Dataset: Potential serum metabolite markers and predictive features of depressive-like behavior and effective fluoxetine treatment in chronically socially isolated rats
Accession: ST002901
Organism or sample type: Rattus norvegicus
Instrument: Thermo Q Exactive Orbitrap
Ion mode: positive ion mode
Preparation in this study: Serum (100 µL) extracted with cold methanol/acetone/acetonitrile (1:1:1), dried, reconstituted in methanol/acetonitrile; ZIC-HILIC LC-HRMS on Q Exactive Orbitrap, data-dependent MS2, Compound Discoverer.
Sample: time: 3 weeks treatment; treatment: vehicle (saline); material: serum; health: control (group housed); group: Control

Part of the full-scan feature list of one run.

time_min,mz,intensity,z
20.14,98.9747,2.4e4,-
20.14,81.5202,2.3e4,-
20.14,111.0390,2.2e4,-
20.14,237.9993,2.0e4,-
20.20,185.0233,9.6e4,-
20.20,207.9889,3.3e4,-
20.20,125.9815,3.3e4,-
20.20,310.9856,3.2e4,-
20.20,209.0364,2.2e4,-
20.20,234.9496,2.1e4,-
20.20,149.0707,1.9e4,-
20.25,202.1223,2.4e4,-
20.36,103.1228,2.2e5,-
20.47,90.0548,6.4e5,-
20.47,83.0580,2.7e5,-
20.47,83.0804,3.6e4,-
20.53,84.0806,9.4e5,-
20.53,136.0480,2.6e4,-
20.53,144.1381,1.9e4,-
20.58,114.0660,7.1e5,-
20.58,144.9819,7.0e5,-
20.58,189.0729,7.0e4,-
20.58,160.1806,5.8e4,-
20.58,239.0966,4.4e4,-
20.58,222.1484,2.5e4,-
20.58,332.9471,2.4e4,-
20.58,245.0988,1.9e4,-
20.58,85.0759,1.9e4,-
20.64,220.9342,4.6e4,-
20.64,212.9791,2.0e4,-
20.75,105.0422,7.0e5,-
20.75,132.1017,6.3e5,-
20.75,274.1390,7.9e4,-
20.75,83.0685,6.5e4,-
20.75,178.0859,2.0e4,-
20.80,104.1068,1.6e6,-
20.80,163.1326,2.5e4,-
20.80,101.0610,1.9e4,-
20.86,88.1119,1.5e5,-
20.86,241.0817,2.2e4,-
20.91,286.2369,2.0e4,-
20.91,187.1260,2.0e4,-
20.91,167.1063,2.0e4,-
21.02,218.1608,5.4e4,-
21.02,196.1257,3.3e4,-
21.07,140.0013,3.7e4,-
21.07,372.3180,2.1e4,-
21.07,164.0666,1.9e4,-
21.13,250.1770,4.4e4,-
21.13,172.1521,4.1e4,-
21.13,123.0913,2.7e4,-
21.13,134.0710,2.2e4,-
21.13,193.1431,1.9e4,-
21.18,144.9819,7.2e5,-
21.18,128.0703,3.1e5,-
21.18,100.1118,8.8e4,-
21.18,251.1850,5.5e4,-
21.18,210.0571,3.0e4,-
21.18,122.0598,2.7e4,-
21.18,127.0500,2.5e4,-
21.18,174.0815,2.3e4,-
21.18,202.1070,2.2e4,-
21.18,392.2863,2.0e4,-
21.18,224.0648,1.9e4,-
21.18,166.1224,1.9e4,-
21.24,123.0551,7.3e5,-
21.24,132.1017,6.5e5,-
21.24,114.0912,2.8e5,-
21.24,194.1172,2.3e5,-
21.24,61.0286,1.9e5,-
21.24,212.1487,7.9e4,-
21.24,178.1222,4.7e4,-
21.24,239.0967,4.6e4,-
21.24,189.0462,3.4e4,-
21.24,165.0098,3.3e4,-
21.24,137.0707,3.3e4,-
21.24,100.0789,2.7e4,-
21.24,238.0819,2.6e4,-
21.24,235.0893,2.3e4,-
21.29,83.0517,8.3e4,-
21.29,107.9666,4.1e4,-
21.29,190.0706,2.2e4,-
21.29,238.0267,1.9e4,-
21.29,184.1442,1.9e4,-
21.29,246.1330,1.9e4,-
21.35,104.1068,1.4e6,-
21.35,72.0807,1.4e6,-
21.35,141.1132,2.6e5,-
21.35,228.2318,5.0e4,-
21.35,236.0832,4.6e4,-
21.35,270.9769,2.1e4,-
21.35,163.1155,1.9e4,-
21.40,151.0962,2.5e5,-
21.40,371.3145,6.8e4,-
21.40,199.1801,5.5e4,-
21.40,149.0230,2.1e4,-
21.40,169.0856,1.9e4,-
21.40,121.9742,1.9e4,-
21.40,169.0968,1.9e4,-
21.51,90.1041,2.2e4,-
